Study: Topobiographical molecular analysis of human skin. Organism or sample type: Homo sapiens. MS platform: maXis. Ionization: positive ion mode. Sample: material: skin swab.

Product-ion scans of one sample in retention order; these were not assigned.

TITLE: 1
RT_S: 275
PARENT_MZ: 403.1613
mass=330.074;height=100, mass=357.062;height=88, mass=358.054;height=77, mass=193.089;height=63, mass=401.195;height=63, mass=246.068;height=60, mass=250.121;height=60, mass=313.113;height=60
mass=327.075;height=60, mass=193.050;height=58

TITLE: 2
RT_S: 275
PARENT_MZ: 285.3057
mass=240.232;height=100, mass=241.235;height=33, mass=211.079;height=12, mass=151.116;height=11, mass=106.085;height=11, mass=205.126;height=11, mass=213.163;height=10, mass=219.193;height=10
mass=247.146;height=10, mass=103.077;height=9

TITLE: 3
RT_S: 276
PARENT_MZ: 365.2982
mass=307.270;height=100, mass=362.305;height=59, mass=262.213;height=51, mass=363.252;height=49, mass=251.049;height=44, mass=115.074;height=39, mass=133.087;height=39, mass=213.112;height=38
mass=284.027;height=38, mass=186.122;height=36

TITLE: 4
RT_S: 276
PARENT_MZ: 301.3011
mass=240.232;height=100, mass=241.235;height=15, mass=219.136;height=5, mass=299.192;height=5, mass=165.086;height=4, mass=283.187;height=4, mass=107.050;height=3, mass=132.114;height=3
mass=155.103;height=3, mass=283.231;height=3

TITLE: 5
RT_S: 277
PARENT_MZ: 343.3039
mass=240.233;height=100, mass=163.074;height=18, mass=241.237;height=15, mass=105.033;height=10, mass=242.239;height=4, mass=164.076;height=4, mass=95.089;height=4, mass=326.200;height=3

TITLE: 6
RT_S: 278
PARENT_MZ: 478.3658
mass=316.285;height=100, mass=317.284;height=40, mass=459.277;height=30, mass=475.238;height=22, mass=160.989;height=19, mass=219.142;height=19, mass=262.260;height=19, mass=357.109;height=18
mass=421.007;height=18, mass=222.107;height=17

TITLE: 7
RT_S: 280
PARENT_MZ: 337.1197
mass=335.219;height=100, mass=151.094;height=22, mass=335.183;height=22, mass=335.292;height=20, mass=335.129;height=19, mass=141.068;height=15, mass=300.841;height=13, mass=121.040;height=12
mass=258.078;height=12, mass=318.171;height=12

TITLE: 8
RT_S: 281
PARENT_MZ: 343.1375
mass=240.234;height=100, mass=163.076;height=59, mass=105.033;height=54, mass=281.080;height=43, mass=299.090;height=42, mass=328.094;height=39, mass=164.078;height=36, mass=226.213;height=33
mass=267.062;height=32, mass=211.076;height=31

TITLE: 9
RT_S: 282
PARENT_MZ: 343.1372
mass=163.075;height=100, mass=153.018;height=45, mass=105.032;height=38, mass=240.232;height=37, mass=284.065;height=30, mass=285.075;height=29, mass=313.071;height=28, mass=299.092;height=26
mass=257.079;height=24, mass=181.011;height=23

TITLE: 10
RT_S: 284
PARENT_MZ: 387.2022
mass=105.070;height=100, mass=121.067;height=15, mass=119.049;height=11, mass=103.052;height=9, mass=367.301;height=9, mass=245.121;height=7, mass=143.111;height=7, mass=376.697;height=7
mass=93.066;height=7, mass=147.070;height=7

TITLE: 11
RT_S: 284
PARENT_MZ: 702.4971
mass=316.285;height=100, mass=280.264;height=25, mass=317.287;height=24, mass=298.271;height=17, mass=281.266;height=15, mass=687.253;height=9, mass=278.245;height=8, mass=318.289;height=8
mass=700.380;height=8, mass=153.099;height=7

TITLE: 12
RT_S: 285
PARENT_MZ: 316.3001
mass=280.264;height=100, mass=281.266;height=38, mass=250.252;height=29, mass=149.060;height=17, mass=105.033;height=13, mass=298.274;height=10, mass=197.189;height=10, mass=301.215;height=10
mass=255.210;height=7, mass=123.116;height=7

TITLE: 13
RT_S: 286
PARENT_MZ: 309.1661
mass=137.059;height=100, mass=229.084;height=100, mass=267.098;height=84, mass=178.074;height=81, mass=255.102;height=77, mass=147.048;height=61, mass=163.075;height=55, mass=162.065;height=54
mass=277.123;height=53, mass=105.071;height=48

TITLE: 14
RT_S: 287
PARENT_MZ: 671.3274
mass=650.318;height=100, mass=278.250;height=76, mass=652.998;height=76, mass=669.290;height=74, mass=383.994;height=71, mass=592.782;height=71, mass=273.180;height=68, mass=445.260;height=68
mass=624.102;height=68, mass=669.340;height=68

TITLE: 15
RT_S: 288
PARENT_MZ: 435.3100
mass=433.148;height=100, mass=433.260;height=28, mass=417.268;height=25, mass=373.057;height=16, mass=121.039;height=15, mass=337.207;height=15, mass=279.233;height=14, mass=239.101;height=13
mass=125.098;height=12, mass=128.925;height=12

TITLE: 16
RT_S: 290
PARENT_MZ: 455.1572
mass=440.110;height=100, mass=245.141;height=56, mass=425.083;height=47, mass=453.240;height=44, mass=139.077;height=35, mass=438.739;height=35, mass=119.086;height=33, mass=356.928;height=33
mass=447.326;height=33, mass=141.115;height=32

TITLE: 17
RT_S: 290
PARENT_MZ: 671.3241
mass=133.098;height=100, mass=234.138;height=78, mass=621.175;height=76, mass=262.157;height=73, mass=281.187;height=73, mass=155.093;height=70, mass=393.215;height=68, mass=535.263;height=65
mass=247.146;height=62, mass=510.326;height=62

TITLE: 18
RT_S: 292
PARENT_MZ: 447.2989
mass=112.112;height=100, mass=207.092;height=83, mass=215.172;height=79, mass=167.103;height=76, mass=209.077;height=76, mass=266.040;height=76, mass=383.188;height=76, mass=241.144;height=72
mass=336.179;height=72, mass=445.212;height=72

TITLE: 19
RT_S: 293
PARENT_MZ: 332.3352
mass=149.060;height=100, mass=105.032;height=23, mass=316.283;height=21, mass=330.155;height=17, mass=150.059;height=15, mass=189.126;height=15, mass=98.984;height=14, mass=223.091;height=14
mass=125.058;height=13, mass=161.057;height=13

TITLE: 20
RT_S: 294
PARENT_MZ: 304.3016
mass=286.273;height=100, mass=268.263;height=85, mass=256.260;height=25, mass=201.131;height=21, mass=283.184;height=21, mass=166.161;height=20, mass=251.232;height=20, mass=109.102;height=19
mass=217.101;height=19, mass=233.196;height=19

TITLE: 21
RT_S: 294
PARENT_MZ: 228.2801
mass=212.235;height=100, mass=181.947;height=55, mass=191.138;height=47, mass=136.952;height=45, mass=163.941;height=45, mass=169.116;height=45, mass=142.994;height=43, mass=208.083;height=43
mass=109.099;height=40, mass=163.967;height=40

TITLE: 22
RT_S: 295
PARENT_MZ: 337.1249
mass=335.124;height=100, mass=335.181;height=62, mass=335.215;height=62, mass=123.118;height=56, mass=135.057;height=53, mass=171.139;height=49, mass=225.083;height=49, mass=189.162;height=47
mass=221.050;height=47, mass=150.069;height=44

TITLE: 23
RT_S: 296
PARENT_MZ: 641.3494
mass=337.094;height=100, mass=639.338;height=95, mass=365.141;height=86, mass=221.130;height=73, mass=125.101;height=70, mass=222.128;height=68, mass=243.140;height=65, mass=399.223;height=65
mass=435.244;height=65, mass=621.359;height=65

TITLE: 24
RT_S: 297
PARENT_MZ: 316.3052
mass=298.275;height=100, mass=149.058;height=76, mass=280.261;height=56, mass=254.246;height=53, mass=299.275;height=35, mass=281.265;height=30, mass=105.034;height=18, mass=113.059;height=15
mass=190.114;height=13, mass=150.064;height=13

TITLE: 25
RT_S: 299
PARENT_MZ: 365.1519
mass=109.103;height=100, mass=187.045;height=97, mass=143.091;height=68, mass=147.042;height=68, mass=165.012;height=68, mass=309.101;height=68, mass=180.059;height=65, mass=189.104;height=65
mass=240.092;height=65, mass=265.204;height=65

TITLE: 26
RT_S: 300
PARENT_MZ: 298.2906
mass=280.263;height=100, mass=257.246;height=32, mass=163.076;height=25, mass=281.265;height=22, mass=109.101;height=11, mass=101.058;height=9, mass=239.162;height=9, mass=259.251;height=8
mass=258.248;height=7, mass=275.256;height=7

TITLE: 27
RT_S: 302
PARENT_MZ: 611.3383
mass=227.128;height=100, mass=213.112;height=98, mass=314.765;height=84, mass=125.094;height=65, mass=214.113;height=62, mass=305.192;height=55, mass=288.083;height=53, mass=336.259;height=53
mass=573.320;height=50, mass=279.812;height=47

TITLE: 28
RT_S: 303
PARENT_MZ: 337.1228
mass=335.123;height=100, mass=247.118;height=35, mass=156.140;height=32, mass=125.098;height=30, mass=163.080;height=30, mass=97.968;height=29, mass=166.975;height=28, mass=192.126;height=28
mass=173.134;height=27, mass=335.224;height=27

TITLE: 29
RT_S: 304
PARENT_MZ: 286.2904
mass=268.264;height=100, mass=238.253;height=18, mass=269.267;height=18, mass=250.251;height=12, mass=135.117;height=4, mass=239.259;height=3

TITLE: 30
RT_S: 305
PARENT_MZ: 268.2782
mass=238.251;height=100, mass=193.156;height=80, mass=109.099;height=71, mass=130.045;height=71, mass=246.986;height=66, mass=105.069;height=60, mass=251.244;height=60, mass=97.101;height=57
mass=102.044;height=54, mass=127.076;height=54

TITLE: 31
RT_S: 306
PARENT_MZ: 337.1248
mass=335.121;height=100, mass=335.219;height=59, mass=320.224;height=40, mass=149.096;height=30, mass=306.134;height=30, mass=169.010;height=29, mass=171.118;height=29, mass=161.062;height=28
mass=279.060;height=28, mass=334.087;height=28

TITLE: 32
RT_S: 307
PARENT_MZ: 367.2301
mass=365.134;height=100, mass=163.113;height=5, mass=206.107;height=5, mass=317.172;height=5, mass=365.238;height=5, mass=365.300;height=4

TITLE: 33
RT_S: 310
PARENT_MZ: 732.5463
mass=318.299;height=100, mass=319.304;height=21, mass=316.319;height=12, mass=282.280;height=7, mass=317.318;height=6, mass=437.186;height=6, mass=264.271;height=4, mass=283.282;height=4
mass=320.306;height=4, mass=254.284;height=4

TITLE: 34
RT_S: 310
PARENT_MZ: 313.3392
mass=149.060;height=100, mass=269.266;height=56, mass=268.263;height=44, mass=105.032;height=37, mass=139.145;height=21, mass=149.022;height=21, mass=120.103;height=20, mass=121.090;height=18
mass=217.195;height=18, mass=294.186;height=18

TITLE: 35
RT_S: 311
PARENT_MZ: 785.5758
mass=268.264;height=100, mass=371.327;height=76, mass=269.267;height=17, mass=372.331;height=16, mass=373.333;height=3

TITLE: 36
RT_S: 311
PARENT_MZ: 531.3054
mass=119.085;height=100, mass=263.130;height=22, mass=397.198;height=22, mass=411.176;height=19, mass=243.104;height=16, mass=120.089;height=14, mass=307.117;height=12, mass=133.064;height=12
mass=235.138;height=10, mass=412.738;height=9

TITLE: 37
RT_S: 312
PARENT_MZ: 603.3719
mass=415.232;height=100, mass=397.219;height=85, mass=227.128;height=72, mass=567.315;height=69, mass=585.325;height=45, mass=416.236;height=29, mass=398.224;height=17, mass=125.094;height=15
mass=586.333;height=15, mass=549.304;height=15

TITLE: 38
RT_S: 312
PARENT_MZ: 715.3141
mass=177.054;height=100, mass=145.027;height=46, mass=327.158;height=35, mass=137.060;height=23, mass=117.030;height=20, mass=203.106;height=17, mass=149.057;height=17, mass=178.057;height=13
mass=325.145;height=12, mass=146.030;height=9

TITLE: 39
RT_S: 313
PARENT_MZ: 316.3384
mass=149.060;height=100, mass=105.033;height=41, mass=106.085;height=36, mass=314.322;height=22, mass=221.103;height=14, mass=281.232;height=13, mass=288.127;height=12, mass=150.065;height=12
mass=113.096;height=11, mass=126.096;height=11

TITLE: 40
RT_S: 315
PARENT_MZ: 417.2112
mass=119.086;height=100, mass=415.213;height=25, mass=188.099;height=19, mass=415.280;height=19, mass=136.083;height=17, mass=149.031;height=17, mass=146.104;height=16, mass=339.207;height=16
mass=399.370;height=16, mass=415.247;height=16

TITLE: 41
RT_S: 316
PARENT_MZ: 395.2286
mass=177.091;height=100, mass=105.032;height=43, mass=178.095;height=24, mass=273.168;height=24, mass=201.108;height=20, mass=377.193;height=12, mass=382.927;height=9, mass=297.081;height=9
mass=165.099;height=9, mass=260.143;height=9

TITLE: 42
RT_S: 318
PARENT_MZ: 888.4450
mass=761.959;height=100, mass=473.207;height=96, mass=742.346;height=96, mass=325.135;height=93, mass=669.264;height=93, mass=237.120;height=89, mass=355.165;height=85, mass=731.348;height=85
mass=177.062;height=81, mass=202.085;height=81

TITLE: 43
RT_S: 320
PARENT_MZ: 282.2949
mass=91.056;height=100, mass=264.271;height=81, mass=247.239;height=70, mass=252.271;height=67, mass=265.247;height=65, mass=167.183;height=53, mass=224.138;height=53, mass=130.117;height=51
mass=223.243;height=51, mass=253.284;height=51

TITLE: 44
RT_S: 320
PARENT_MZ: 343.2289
mass=115.075;height=100, mass=163.076;height=39, mass=229.142;height=24, mass=105.033;height=22, mass=211.137;height=9, mass=151.077;height=9, mass=91.053;height=8, mass=279.193;height=8
mass=112.082;height=7, mass=217.022;height=7

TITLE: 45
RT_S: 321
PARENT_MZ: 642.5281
mass=300.290;height=100, mass=282.278;height=57, mass=301.294;height=35, mass=283.283;height=33, mass=252.268;height=11, mass=107.085;height=11, mass=211.203;height=9, mass=331.189;height=8
mass=405.284;height=8, mass=490.280;height=6

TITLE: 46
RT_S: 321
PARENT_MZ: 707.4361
mass=365.193;height=100, mass=366.197;height=16, mass=282.282;height=12, mass=365.137;height=10, mass=367.199;height=10, mass=366.137;height=9, mass=149.140;height=9, mass=363.255;height=9
mass=413.239;height=8, mass=279.180;height=8

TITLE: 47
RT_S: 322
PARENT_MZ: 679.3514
mass=365.135;height=100, mass=337.106;height=80, mass=365.190;height=52, mass=366.136;height=32, mass=338.106;height=29, mass=363.214;height=17, mass=149.059;height=12, mass=367.140;height=10
mass=580.177;height=10, mass=442.073;height=10

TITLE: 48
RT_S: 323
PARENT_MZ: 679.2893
mass=365.134;height=100, mass=337.106;height=48, mass=366.137;height=23, mass=338.106;height=12, mass=365.187;height=11, mass=366.293;height=11, mass=367.144;height=8, mass=385.319;height=8
mass=658.501;height=7, mass=519.171;height=7

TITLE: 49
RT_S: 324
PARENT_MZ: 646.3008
mass=337.105;height=100, mass=149.059;height=45, mass=315.123;height=19, mass=105.033;height=5, mass=316.126;height=5, mass=332.149;height=4, mass=150.063;height=4

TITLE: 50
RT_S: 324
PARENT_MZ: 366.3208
mass=305.246;height=100, mass=106.084;height=42, mass=306.250;height=28, mass=119.088;height=18, mass=265.992;height=18, mass=310.015;height=18, mass=359.736;height=18, mass=215.026;height=17
mass=235.082;height=17, mass=149.134;height=17

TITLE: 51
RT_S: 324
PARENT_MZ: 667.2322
mass=353.079;height=100, mass=354.081;height=13, mass=355.077;height=13, mass=351.125;height=6, mass=151.079;height=6, mass=353.306;height=6, mass=645.495;height=6, mass=359.201;height=5
mass=475.262;height=5, mass=638.046;height=5

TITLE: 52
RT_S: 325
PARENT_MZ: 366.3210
mass=305.249;height=100, mass=235.094;height=67, mass=193.117;height=41, mass=281.160;height=32, mass=306.246;height=30, mass=126.098;height=29, mass=109.066;height=26, mass=195.133;height=25
mass=364.240;height=25, mass=341.129;height=25

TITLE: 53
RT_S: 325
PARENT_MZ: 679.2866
mass=365.134;height=100, mass=337.107;height=70, mass=366.142;height=51, mass=367.203;height=12, mass=369.217;height=10, mass=305.188;height=10, mass=627.424;height=10, mass=226.089;height=9
mass=274.028;height=9, mass=417.275;height=9

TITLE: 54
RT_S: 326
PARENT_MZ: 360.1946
mass=163.075;height=100, mass=105.033;height=34, mass=149.060;height=12, mass=191.109;height=11, mass=150.061;height=9, mass=164.079;height=8, mass=141.165;height=7, mass=262.070;height=6
mass=297.160;height=6, mass=135.041;height=6

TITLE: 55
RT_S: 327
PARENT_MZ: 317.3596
mass=149.060;height=100, mass=150.062;height=18, mass=105.033;height=15, mass=141.959;height=9, mass=299.259;height=8, mass=106.038;height=7, mass=315.196;height=6, mass=147.079;height=6
mass=156.105;height=4, mass=125.098;height=4

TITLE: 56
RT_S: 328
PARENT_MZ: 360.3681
mass=163.075;height=100, mass=105.034;height=21, mass=164.080;height=12, mass=207.140;height=8, mass=114.103;height=7, mass=200.928;height=7, mass=211.094;height=7, mass=298.301;height=7
mass=118.081;height=7, mass=127.058;height=7

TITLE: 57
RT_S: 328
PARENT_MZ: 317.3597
mass=149.060;height=100, mass=105.034;height=40, mass=299.260;height=29, mass=281.250;height=25, mass=150.065;height=17, mass=106.036;height=14, mass=277.213;height=12, mass=225.883;height=10
mass=173.113;height=10, mass=121.102;height=9

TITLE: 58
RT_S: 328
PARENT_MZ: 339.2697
mass=337.103;height=100, mass=141.959;height=16, mass=337.195;height=10, mass=159.968;height=8, mass=270.138;height=7, mass=223.104;height=7, mass=210.089;height=6, mass=337.243;height=6
mass=253.112;height=6, mass=104.050;height=6

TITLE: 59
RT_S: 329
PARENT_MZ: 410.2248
mass=229.052;height=100, mass=260.162;height=97, mass=177.136;height=86, mass=235.039;height=86, mass=369.181;height=83, mass=180.986;height=79, mass=326.987;height=79, mass=346.319;height=72
mass=363.089;height=72, mass=121.066;height=69

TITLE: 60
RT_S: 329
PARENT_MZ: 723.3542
mass=337.105;height=100, mass=409.197;height=23, mass=338.107;height=23, mass=645.314;height=11, mass=339.249;height=9, mass=443.139;height=8, mass=409.719;height=8, mass=213.164;height=8
mass=335.131;height=8, mass=109.043;height=7

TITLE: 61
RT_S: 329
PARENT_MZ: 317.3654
mass=149.059;height=100, mass=105.033;height=60, mass=150.061;height=30, mass=299.058;height=21, mass=151.113;height=19, mass=252.099;height=18, mass=253.193;height=17, mass=284.162;height=17
mass=295.148;height=17, mass=301.180;height=16

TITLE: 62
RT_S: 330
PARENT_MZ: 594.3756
mass=337.105;height=100, mass=338.109;height=31, mass=339.113;height=11, mass=335.120;height=9, mass=280.222;height=9, mass=336.230;height=4, mass=337.240;height=4, mass=336.132;height=4
mass=339.195;height=4, mass=335.173;height=4

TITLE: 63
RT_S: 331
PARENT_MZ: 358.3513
mass=163.075;height=100, mass=105.033;height=27, mass=322.309;height=19, mass=323.317;height=13, mass=141.167;height=12, mass=304.296;height=11, mass=274.091;height=11, mass=272.143;height=9
mass=145.991;height=9, mass=256.290;height=9

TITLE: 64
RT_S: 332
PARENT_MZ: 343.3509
mass=163.075;height=100, mass=282.278;height=74, mass=164.078;height=48, mass=105.032;height=42, mass=283.282;height=28, mass=326.300;height=24, mass=123.045;height=19, mass=134.084;height=18
mass=280.254;height=18, mass=152.061;height=18

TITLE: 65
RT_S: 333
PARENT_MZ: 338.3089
mass=321.265;height=100, mass=317.171;height=71, mass=125.094;height=65, mass=212.089;height=53, mass=158.001;height=51, mass=196.126;height=51, mass=216.206;height=47, mass=105.032;height=43
mass=132.000;height=43, mass=150.108;height=41

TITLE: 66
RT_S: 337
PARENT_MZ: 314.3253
mass=296.295;height=100, mass=149.060;height=25, mass=297.300;height=19, mass=105.033;height=7, mass=149.025;height=7, mass=268.259;height=5, mass=119.086;height=5, mass=196.137;height=5
mass=240.239;height=4, mass=245.072;height=4

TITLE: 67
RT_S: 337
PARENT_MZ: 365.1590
mass=363.158;height=100, mass=341.129;height=9, mass=175.149;height=5, mass=155.101;height=4, mass=223.166;height=4, mass=353.078;height=4, mass=228.105;height=4, mass=349.170;height=4
mass=206.069;height=3, mass=305.219;height=3

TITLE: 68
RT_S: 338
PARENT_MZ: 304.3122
mass=212.236;height=100, mass=285.270;height=59, mass=299.932;height=44, mass=91.056;height=39, mass=107.083;height=39, mass=113.060;height=38, mass=249.144;height=38, mass=171.004;height=36
mass=193.131;height=36, mass=260.213;height=36

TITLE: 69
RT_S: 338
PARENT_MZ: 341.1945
mass=191.107;height=100, mass=163.074;height=33, mass=133.064;height=23, mass=325.139;height=17, mass=192.111;height=16, mass=173.092;height=13, mass=145.066;height=10, mass=326.152;height=8
mass=135.080;height=6, mass=105.033;height=6

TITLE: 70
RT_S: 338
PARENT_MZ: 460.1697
mass=352.318;height=100, mass=287.127;height=50, mass=289.137;height=40, mass=353.325;height=35, mass=109.030;height=33, mass=457.399;height=33, mass=245.092;height=32, mass=458.393;height=31
mass=431.101;height=30, mass=120.055;height=27

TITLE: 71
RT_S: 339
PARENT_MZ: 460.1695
mass=287.128;height=100, mass=352.320;height=90, mass=229.077;height=67, mass=288.135;height=60, mass=431.106;height=43, mass=134.084;height=41, mass=246.099;height=36, mass=219.086;height=34
mass=244.087;height=33, mass=388.228;height=32

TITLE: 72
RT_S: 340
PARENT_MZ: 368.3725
mass=366.138;height=100, mass=307.266;height=27, mass=277.212;height=25, mass=201.111;height=21, mass=362.195;height=21, mass=107.966;height=19, mass=195.089;height=19, mass=199.016;height=18
mass=223.065;height=18, mass=327.185;height=18

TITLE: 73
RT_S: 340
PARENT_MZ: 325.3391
mass=285.278;height=100, mass=181.152;height=28, mass=281.297;height=28, mass=286.281;height=22, mass=303.293;height=21, mass=197.165;height=21, mass=209.160;height=18, mass=249.238;height=18
mass=265.250;height=18, mass=254.225;height=16

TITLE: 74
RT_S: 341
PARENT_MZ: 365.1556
mass=307.263;height=100, mass=363.155;height=30, mass=106.086;height=26, mass=88.077;height=14, mass=137.093;height=13, mass=222.136;height=13, mass=322.141;height=13, mass=195.089;height=12
mass=127.080;height=11, mass=230.148;height=11

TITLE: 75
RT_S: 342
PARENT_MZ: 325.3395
mass=285.274;height=100, mass=286.285;height=34, mass=303.291;height=33, mass=153.097;height=29, mass=141.101;height=27, mass=281.296;height=27, mass=111.120;height=25, mass=115.080;height=25
mass=153.136;height=24, mass=97.070;height=23

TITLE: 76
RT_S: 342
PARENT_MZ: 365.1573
mass=307.264;height=100, mass=106.087;height=87, mass=95.085;height=68, mass=363.155;height=59, mass=263.082;height=55, mass=171.109;height=49, mass=189.006;height=47, mass=93.074;height=45
mass=211.129;height=43, mass=233.120;height=43

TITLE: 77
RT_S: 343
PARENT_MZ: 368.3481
mass=307.262;height=100, mass=366.142;height=74, mass=368.353;height=63, mass=147.079;height=58, mass=106.085;height=48, mass=282.277;height=44, mass=326.306;height=36, mass=107.085;height=34
mass=99.077;height=33, mass=137.129;height=33

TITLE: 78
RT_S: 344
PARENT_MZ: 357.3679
mass=163.074;height=100, mass=296.294;height=78, mass=105.034;height=31, mass=297.299;height=16, mass=355.275;height=13, mass=340.271;height=10, mass=97.992;height=8, mass=113.095;height=7
mass=118.047;height=7, mass=219.012;height=7

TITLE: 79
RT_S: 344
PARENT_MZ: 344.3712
mass=163.076;height=100, mass=105.035;height=27, mass=149.057;height=22, mass=232.910;height=15, mass=119.049;height=14, mass=137.131;height=13, mass=326.689;height=12, mass=327.091;height=12
mass=334.162;height=12, mass=130.063;height=12

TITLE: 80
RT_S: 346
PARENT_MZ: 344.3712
mass=163.074;height=100, mass=105.033;height=52, mass=164.078;height=34, mass=342.357;height=25, mass=341.360;height=23, mass=115.085;height=13, mass=254.244;height=13, mass=120.103;height=11
mass=189.120;height=11, mass=279.180;height=11

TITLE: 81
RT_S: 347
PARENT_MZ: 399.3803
mass=296.294;height=100, mass=297.298;height=17, mass=298.298;height=5

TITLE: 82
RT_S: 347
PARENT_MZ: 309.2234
mass=291.196;height=100, mass=307.093;height=32, mass=165.092;height=31, mass=163.072;height=25, mass=153.090;height=22, mass=263.200;height=19, mass=109.029;height=16, mass=245.190;height=10
mass=292.198;height=10, mass=151.094;height=8

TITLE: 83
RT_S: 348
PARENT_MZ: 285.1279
mass=163.074;height=100, mass=105.034;height=28, mass=155.045;height=23, mass=211.107;height=23, mass=98.985;height=19, mass=164.078;height=16, mass=125.097;height=12, mass=135.117;height=11
mass=249.158;height=10, mass=163.161;height=10

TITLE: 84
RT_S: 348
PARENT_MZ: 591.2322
mass=307.094;height=100, mass=308.097;height=19, mass=267.172;height=14, mass=163.073;height=13, mass=227.201;height=13, mass=587.417;height=10, mass=165.094;height=9, mass=559.289;height=8
mass=551.637;height=8, mass=587.921;height=7

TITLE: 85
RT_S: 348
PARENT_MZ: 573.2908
mass=289.152;height=100, mass=307.094;height=52, mass=290.154;height=24, mass=227.198;height=16, mass=308.102;height=12, mass=307.161;height=10, mass=337.105;height=10, mass=277.101;height=9
mass=261.110;height=9, mass=298.250;height=9

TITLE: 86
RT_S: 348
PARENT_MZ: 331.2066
mass=289.152;height=100, mass=149.061;height=48, mass=105.032;height=22, mass=290.157;height=21, mass=307.166;height=17, mass=291.156;height=8, mass=133.089;height=8, mass=175.120;height=7
mass=285.097;height=7, mass=291.189;height=7

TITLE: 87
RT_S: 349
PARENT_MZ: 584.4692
mass=575.926;height=100, mass=576.426;height=94, mass=576.927;height=56, mass=340.352;height=34, mass=296.331;height=30, mass=388.291;height=20, mass=353.186;height=19, mass=560.484;height=19
mass=577.938;height=19, mass=561.891;height=17

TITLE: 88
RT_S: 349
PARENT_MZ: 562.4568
mass=554.409;height=100, mass=553.911;height=78, mass=554.910;height=64, mass=555.412;height=29, mass=402.355;height=24, mass=340.359;height=22, mass=428.413;height=16, mass=416.370;height=14
mass=135.113;height=13, mass=290.182;height=12

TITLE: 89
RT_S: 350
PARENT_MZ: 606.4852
mass=597.947;height=100, mass=604.375;height=59, mass=227.198;height=58, mass=598.947;height=51, mass=360.317;height=47, mass=402.364;height=47, mass=337.107;height=46, mass=564.904;height=46
mass=604.510;height=39, mass=133.084;height=38

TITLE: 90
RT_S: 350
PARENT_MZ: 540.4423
mass=531.896;height=100, mass=532.898;height=53, mass=532.395;height=43, mass=296.329;height=33, mass=340.354;height=32, mass=267.170;height=18, mass=402.364;height=16, mass=248.184;height=15
mass=359.329;height=15, mass=537.324;height=13

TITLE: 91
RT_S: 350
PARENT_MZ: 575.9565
mass=307.091;height=100, mass=416.380;height=75, mass=365.127;height=71, mass=296.327;height=69, mass=337.105;height=67, mass=340.356;height=65, mass=569.690;height=57, mass=556.332;height=55
mass=543.894;height=53, mass=568.703;height=53

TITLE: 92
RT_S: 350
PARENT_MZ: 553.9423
mass=528.847;height=100, mass=550.888;height=72, mass=539.359;height=68, mass=549.521;height=68, mass=462.374;height=64, mass=551.350;height=64, mass=381.900;height=57, mass=469.778;height=57
mass=520.870;height=55, mass=529.849;height=55

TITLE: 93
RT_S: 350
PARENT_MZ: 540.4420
mass=531.895;height=100, mass=532.400;height=58, mass=510.000;height=24, mass=532.897;height=23, mass=519.006;height=20, mass=505.362;height=10, mass=525.386;height=10, mass=341.367;height=10
mass=359.329;height=10, mass=519.964;height=9

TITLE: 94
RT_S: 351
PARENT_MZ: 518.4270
mass=510.389;height=100, mass=509.881;height=65, mass=374.321;height=25, mass=313.266;height=21, mass=340.359;height=18, mass=330.259;height=15, mass=402.357;height=15, mass=515.370;height=15
mass=282.166;height=14, mass=376.303;height=14

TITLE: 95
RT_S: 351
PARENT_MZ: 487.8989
mass=296.330;height=100, mass=388.340;height=57, mass=468.340;height=50, mass=336.230;height=48, mass=469.323;height=48, mass=486.296;height=48, mass=135.122;height=43, mass=160.133;height=43
mass=229.220;height=43, mass=328.293;height=43

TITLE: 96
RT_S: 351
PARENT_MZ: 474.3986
mass=465.857;height=100, mass=466.357;height=29, mass=466.866;height=14, mass=296.332;height=12, mass=346.304;height=11, mass=133.103;height=10, mass=466.294;height=10, mass=337.253;height=9
mass=261.105;height=9, mass=327.210;height=8

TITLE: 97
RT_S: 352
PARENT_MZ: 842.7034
mass=296.332;height=100, mass=292.210;height=31, mass=336.241;height=28, mass=380.260;height=27, mass=191.113;height=21, mass=298.338;height=21, mass=468.340;height=21, mass=692.902;height=21
mass=795.719;height=21, mass=551.375;height=20

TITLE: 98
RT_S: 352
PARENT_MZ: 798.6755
mass=380.267;height=100, mass=518.322;height=76, mass=292.212;height=64, mass=282.309;height=56, mass=336.236;height=46, mass=251.178;height=44, mass=321.178;height=44, mass=796.055;height=44
mass=123.083;height=42, mass=528.820;height=42

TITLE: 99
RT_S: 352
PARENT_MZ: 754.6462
mass=296.327;height=100, mass=297.335;height=51, mass=336.237;height=36, mass=337.098;height=35, mass=518.709;height=35, mass=751.411;height=33, mass=257.185;height=30, mass=270.139;height=29
mass=212.979;height=27, mass=244.148;height=27

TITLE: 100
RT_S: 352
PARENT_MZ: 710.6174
mass=296.334;height=100, mass=365.138;height=95, mass=248.186;height=87, mass=623.298;height=87, mass=501.356;height=69, mass=624.306;height=69, mass=308.200;height=64, mass=113.107;height=62
mass=133.101;height=62, mass=99.077;height=59

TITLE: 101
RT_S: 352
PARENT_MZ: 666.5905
mass=663.500;height=100, mass=647.072;height=97, mass=147.127;height=90, mass=99.046;height=86, mass=578.794;height=86, mass=125.062;height=79, mass=639.805;height=79, mass=137.059;height=76
mass=184.075;height=76, mass=204.159;height=76

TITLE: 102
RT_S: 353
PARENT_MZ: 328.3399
mass=310.311;height=100, mass=311.313;height=34, mass=285.277;height=22, mass=280.300;height=13, mass=303.289;height=8, mass=292.300;height=6, mass=286.284;height=5, mass=281.311;height=5
mass=149.059;height=5, mass=267.266;height=5

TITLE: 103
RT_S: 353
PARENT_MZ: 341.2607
mass=163.075;height=100, mass=283.262;height=83, mass=138.089;height=65, mass=105.033;height=53, mass=257.057;height=19, mass=112.991;height=17, mass=142.009;height=17, mass=164.910;height=17
mass=173.134;height=17, mass=267.160;height=17

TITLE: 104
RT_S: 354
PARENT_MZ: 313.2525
mass=149.060;height=100, mass=106.084;height=30, mass=135.117;height=18, mass=249.100;height=18, mass=149.022;height=17, mass=149.089;height=17, mass=171.006;height=17, mass=215.178;height=17
mass=295.192;height=16, mass=109.099;height=14

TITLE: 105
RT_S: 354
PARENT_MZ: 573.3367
mass=313.273;height=100, mass=314.277;height=30, mass=393.241;height=24, mass=555.292;height=18, mass=556.292;height=15, mass=537.278;height=13, mass=309.192;height=11, mass=539.338;height=9
mass=191.111;height=8, mass=555.412;height=8

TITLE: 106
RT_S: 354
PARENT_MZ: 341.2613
mass=163.076;height=100, mass=105.034;height=42, mass=164.080;height=14, mass=138.087;height=5, mass=106.036;height=5, mass=339.230;height=4, mass=109.105;height=4, mass=283.271;height=4
mass=107.086;height=3, mass=217.072;height=3

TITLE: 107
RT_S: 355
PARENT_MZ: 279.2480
mass=109.101;height=100, mass=95.085;height=90, mass=123.116;height=80, mass=223.167;height=63, mass=151.147;height=53, mass=173.131;height=52, mass=181.125;height=52, mass=135.118;height=48
mass=137.133;height=48, mass=167.106;height=40

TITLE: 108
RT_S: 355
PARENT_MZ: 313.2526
mass=149.059;height=100, mass=106.087;height=42, mass=91.054;height=39, mass=145.105;height=26, mass=255.231;height=26, mass=105.032;height=21, mass=141.089;height=20, mass=146.097;height=19
mass=270.142;height=19, mass=241.107;height=18

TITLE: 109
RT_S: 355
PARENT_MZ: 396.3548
mass=379.306;height=100, mass=239.150;height=36, mass=380.308;height=27, mass=133.086;height=22, mass=195.123;height=11, mass=177.115;height=10, mass=273.241;height=10, mass=394.332;height=9
mass=185.192;height=9, mass=229.216;height=8

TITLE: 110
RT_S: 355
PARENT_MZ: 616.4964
mass=599.437;height=100, mass=600.439;height=47, mass=177.110;height=32, mass=611.442;height=23, mass=309.187;height=20, mass=141.165;height=17, mass=229.221;height=17, mass=133.085;height=16
mass=221.138;height=16, mass=601.308;height=16

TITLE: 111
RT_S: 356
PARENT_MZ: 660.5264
mass=643.459;height=100, mass=365.139;height=51, mass=644.463;height=31, mass=229.217;height=24, mass=265.165;height=23, mass=645.475;height=22, mass=185.187;height=21, mass=654.973;height=20
mass=177.111;height=19, mass=503.309;height=17

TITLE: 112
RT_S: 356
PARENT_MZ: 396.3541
mass=379.306;height=100, mass=380.310;height=30, mass=133.085;height=27, mass=229.217;height=27, mass=239.149;height=26, mass=177.111;height=23, mass=221.137;height=13, mass=185.189;height=10
mass=273.246;height=10, mass=381.312;height=9

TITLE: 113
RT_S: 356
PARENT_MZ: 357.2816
mass=163.076;height=100, mass=105.034;height=25, mass=314.190;height=4

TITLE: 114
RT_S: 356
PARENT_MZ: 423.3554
mass=322.309;height=100, mass=323.314;height=19, mass=229.216;height=18, mass=195.123;height=17, mass=133.084;height=16, mass=160.133;height=14, mass=283.177;height=13, mass=177.111;height=11
mass=255.211;height=8, mass=274.249;height=8

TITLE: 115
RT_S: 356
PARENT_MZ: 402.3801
mass=283.263;height=100, mass=284.267;height=29, mass=133.066;height=9, mass=230.112;height=9, mass=152.996;height=8, mass=343.277;height=8, mass=365.140;height=8, mass=103.097;height=7
mass=177.110;height=7, mass=400.829;height=7

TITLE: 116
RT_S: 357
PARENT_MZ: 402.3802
mass=283.262;height=100, mass=284.262;height=27, mass=297.299;height=18, mass=333.204;height=14, mass=245.072;height=13, mass=115.980;height=13, mass=384.290;height=13, mass=289.069;height=12
mass=296.301;height=12, mass=400.340;height=12

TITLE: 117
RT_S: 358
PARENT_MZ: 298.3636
mass=257.248;height=100, mass=258.253;height=60, mass=275.254;height=49, mass=239.235;height=29, mass=95.085;height=24, mass=209.126;height=19, mass=133.085;height=18, mass=187.171;height=17
mass=193.161;height=17, mass=131.083;height=17

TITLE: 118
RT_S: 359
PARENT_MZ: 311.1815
mass=135.044;height=100, mass=161.096;height=29, mass=309.136;height=18, mass=279.230;height=13, mass=107.048;height=8, mass=135.080;height=8, mass=162.101;height=8, mass=103.055;height=8
mass=118.081;height=8, mass=137.054;height=8
